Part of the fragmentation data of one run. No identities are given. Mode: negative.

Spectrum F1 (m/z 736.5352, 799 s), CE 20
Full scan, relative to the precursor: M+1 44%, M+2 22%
303.2329 (100), 736.5275 (51), 676.5245 (36), 227.2058 (24), 432.2866 (20), 205.1945 (16), 259.2436 (15), 363.0051 (13), 450.2938 (13), 304.2352 (12)

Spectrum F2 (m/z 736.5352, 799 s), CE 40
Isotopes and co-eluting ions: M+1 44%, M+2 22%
303.2318 (100), 227.2011 (99), 432.2857 (35), 255.2336 (26), 386.9849 (20), 253.2511 (16), 196.0409 (14), 319.3720 (13), 304.2347 (11), 259.2426 (11)

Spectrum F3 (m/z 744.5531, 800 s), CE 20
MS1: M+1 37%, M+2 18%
283.2536 (100), 282.2484 (87), 281.2492 (81), 744.5466 (70), 393.2401 (48), 279.2313 (39), 723.9767 (38), 461.2865 (38), 480.3098 (22), 376.9759 (14)

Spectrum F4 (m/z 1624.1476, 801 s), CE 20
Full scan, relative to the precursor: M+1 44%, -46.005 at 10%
863.5663 (100), 864.5694 (88), 1624.1414 (48), 291.2423 (11), 838.5967 (7), 865.5637 (6), 665.3146 (6), 1603.1071 (5), 565.8877 (4)

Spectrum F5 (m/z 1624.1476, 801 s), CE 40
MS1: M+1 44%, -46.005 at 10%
864.5675 (100), 863.5637 (72), 890.5759 (5)

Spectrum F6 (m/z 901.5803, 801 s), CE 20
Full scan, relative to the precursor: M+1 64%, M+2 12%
901.5804 (100), 152.9920 (7), 774.9665 (4), 141.0569 (4), 539.0153 (3), 858.0203 (2), 606.5457 (2), 729.0247 (2), 773.3396 (1), 274.7093 (1)

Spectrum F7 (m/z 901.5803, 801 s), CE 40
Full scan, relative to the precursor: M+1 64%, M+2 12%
901.5789 (100), 283.2616 (63), 419.2519 (48), 424.9969 (36), 581.2991 (33), 319.2701 (32), 223.0033 (30), 372.7883 (30), 518.9843 (25), 419.2948 (21)

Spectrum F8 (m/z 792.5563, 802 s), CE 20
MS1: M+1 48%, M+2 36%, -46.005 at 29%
303.2308 (100), 792.5596 (100), 283.2631 (79), 309.2779 (31), 570.1271 (17), 478.9525 (16), 506.3234 (16), 733.0763 (14), 329.2527 (13), 462.2979 (13)

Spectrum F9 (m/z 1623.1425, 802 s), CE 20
863.5640 (100), 1623.1410 (20), 864.5696 (10)

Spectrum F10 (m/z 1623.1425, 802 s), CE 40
863.5648 (100), 864.5710 (6)

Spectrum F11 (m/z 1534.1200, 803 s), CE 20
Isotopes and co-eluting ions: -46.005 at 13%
1534.1210 (100), 774.5437 (93), 775.5483 (21), 766.5399 (16), 714.5389 (12), 1178.6637 (11), 483.2941 (10), 615.9147 (9), 775.5927 (9), 747.5535 (8)

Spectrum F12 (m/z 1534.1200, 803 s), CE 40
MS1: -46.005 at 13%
774.5440 (100), 766.5346 (30), 327.2316 (25), 775.5504 (16), 715.5749 (7), 303.2269 (7), 748.5317 (5), 742.5306 (5), 687.4963 (4)

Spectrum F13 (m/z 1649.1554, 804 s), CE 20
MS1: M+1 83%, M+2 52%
863.5627 (100), 889.5776 (59), 1649.1599 (38), 864.5668 (16), 888.5749 (10), 864.5986 (9), 300.7685 (7), 888.6063 (6), 890.5742 (4)

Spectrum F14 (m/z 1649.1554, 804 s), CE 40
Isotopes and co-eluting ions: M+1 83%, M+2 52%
863.5639 (100), 889.5829 (43), 864.5748 (7), 890.5942 (5), 538.9839 (5)

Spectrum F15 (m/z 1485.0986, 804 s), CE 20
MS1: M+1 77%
767.5381 (100), 1485.1075 (90), 725.5278 (59), 724.5272 (42), 742.5376 (35), 766.5373 (34), 716.5187 (33), 717.5243 (30), 302.0545 (18), 699.5060 (13)

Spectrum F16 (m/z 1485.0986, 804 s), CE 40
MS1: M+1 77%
724.5311 (100), 725.5308 (76), 766.5372 (48), 717.5303 (39), 281.2522 (35), 767.5396 (34), 742.5327 (29), 716.5254 (27), 303.2291 (27), 279.2333 (22)

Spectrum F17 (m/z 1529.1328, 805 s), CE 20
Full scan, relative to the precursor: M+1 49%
1529.1294 (100), 743.5424 (34), 742.5358 (33), 281.2484 (8), 744.5467 (8), 1381.3435 (3), 1091.6743 (3), 355.5945 (2), 745.4036 (2), 704.7412 (2)

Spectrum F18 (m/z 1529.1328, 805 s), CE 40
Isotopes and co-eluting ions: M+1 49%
742.5372 (100), 743.5411 (72), 281.2484 (32), 282.2498 (10), 767.5474 (9), 744.5430 (8), 1529.1239 (8), 693.3512 (8), 259.2379 (7), 768.5353 (6)

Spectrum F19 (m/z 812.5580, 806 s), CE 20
752.5607 (100), 725.5139 (71), 283.2635 (46), 305.2506 (43), 419.2577 (32), 437.2668 (15), 283.3410 (14), 441.2480 (11), 312.0104 (11), 420.2538 (11)

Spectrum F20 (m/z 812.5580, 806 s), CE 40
283.2633 (100), 305.2472 (78), 152.9933 (37), 419.2538 (36), 303.2304 (34), 279.2300 (34), 288.2512 (29), 302.3044 (28), 466.3196 (21), 284.2661 (20)

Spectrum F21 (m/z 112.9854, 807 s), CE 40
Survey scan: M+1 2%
108.8097 (100)

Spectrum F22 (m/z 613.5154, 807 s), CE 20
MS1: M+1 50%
388.9851 (100), 309.2740 (91), 409.0043 (35), 593.0498 (33), 487.7158 (28), 610.0021 (20), 593.2859 (18), 385.0039 (16), 347.8595 (14), 395.1465 (12)

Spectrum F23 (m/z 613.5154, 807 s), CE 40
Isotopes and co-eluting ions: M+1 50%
320.0070 (100), 300.9817 (100), 268.2589 (99), 311.9839 (67), 224.0076 (46), 566.9308 (37), 510.2655 (21), 406.7433 (18), 582.0220 (18), 247.9595 (15)

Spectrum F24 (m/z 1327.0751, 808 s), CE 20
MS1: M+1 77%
775.5489 (100), 774.5419 (17), 776.5487 (13), 715.5795 (4)

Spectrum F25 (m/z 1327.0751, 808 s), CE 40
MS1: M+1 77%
775.5485 (100), 281.2500 (18), 715.5703 (10), 774.5493 (10), 776.5511 (6), 464.3122 (5)

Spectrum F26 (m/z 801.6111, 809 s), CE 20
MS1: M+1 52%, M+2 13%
741.5901 (100), 742.5844 (10), 244.7683 (8), 168.0391 (8), 152.9954 (6), 743.5931 (5)

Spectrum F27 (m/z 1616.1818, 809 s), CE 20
830.5896 (100), 1616.1865 (55), 770.5640 (26), 831.5857 (21), 140.0468 (16), 772.5358 (10), 1210.2633 (8), 1556.1971 (6), 1556.6901 (5), 856.6111 (5)

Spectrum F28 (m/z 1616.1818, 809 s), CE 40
770.5662 (100), 830.5891 (72), 771.5776 (26), 1123.0209 (12), 804.5765 (7), 864.5827 (7), 768.5530 (6), 831.6084 (6), 771.8990 (5), 796.5660 (4)

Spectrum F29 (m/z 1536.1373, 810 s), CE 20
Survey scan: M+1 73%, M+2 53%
750.5421 (100), 1536.1393 (66), 776.5435 (12), 250.5094 (12), 775.5960 (8), 775.5551 (7), 776.5735 (6), 776.9522 (6), 436.2818 (6), 750.4952 (5)

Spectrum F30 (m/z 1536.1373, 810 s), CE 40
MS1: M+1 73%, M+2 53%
750.5441 (100), 775.5484 (26), 776.5544 (24), 715.5673 (18), 331.2626 (16), 751.5482 (16), 962.1812 (14), 281.2447 (13), 743.5358 (8), 804.5829 (8)

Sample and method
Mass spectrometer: Agilent 6560 Ion Mobility
Sample: method: negative mode, DDA, reversed phase lipidomics; run type: pooled QC; chromatography: Reversed phase; Thermo Hypersil GOLD aQ (100 x 2.1mm,1.9um); material: Kidney
Data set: Hypertonic stress promotes intracellular lipid accumulation via glutamine anaplerosis
